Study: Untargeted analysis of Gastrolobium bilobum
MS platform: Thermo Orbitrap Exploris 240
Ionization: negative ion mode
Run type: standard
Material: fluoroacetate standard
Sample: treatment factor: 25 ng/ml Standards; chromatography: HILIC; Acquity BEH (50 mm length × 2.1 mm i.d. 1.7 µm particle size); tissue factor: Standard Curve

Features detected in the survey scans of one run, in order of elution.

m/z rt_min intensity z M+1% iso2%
145.039 1.10 2.9e4 - - -
118.016 1.10 2.6e4 - - -
220.898 1.10 2.7e4 - - -
356.173 1.10 2.6e4 - - -
203.088 1.10 2.5e4 - - -
255.927 1.11 3.6e4 - - -
315.833 1.11 3.4e4 - - -
147.019 1.11 3.3e4 - - -
348.907 1.11 3.1e4 - - -
228.987 1.11 3.0e4 - - -
273.883 1.11 2.7e4 - - -
269.131 1.11 3.0e4 - - -
112.015 1.11 2.5e4 - - -
82.029 1.11 3.3e4 - - -
134.035 1.11 2.3e4 - - -
68.996 1.12 4.3e4 - - -
157.872 1.12 2.6e4 - - -
187.981 1.12 3.2e4 - - -
187.098 1.12 2.5e4 - - -
209.085 1.13 3.1e4 - - -
300.920 1.13 3.0e4 - - -
140.986 1.13 2.3e4 - - -
192.841 1.13 2.6e4 - - -
281.924 1.13 2.4e4 - - -
202.929 1.13 3.8e4 - - -
68.996 1.14 7.6e4 - - -
194.856 1.14 7.4e4 - - -
227.059 1.14 4.3e4 - - -
115.004 1.14 3.0e4 - - -
189.858 1.14 9.7e4 - - -
247.960 1.14 8.3e4 - - -
216.881 1.14 4.7e4 - - -
156.018 1.14 2.6e4 - - -
162.914 1.14 2.5e4 - - -
161.885 1.14 2.4e4 - - -
332.922 1.14 2.4e4 - - -
316.948 1.15 2.8e4 - - -
144.992 1.15 2.7e4 - - -
259.816 1.15 2.6e4 - - -
162.940 1.15 1.7e5 - - -
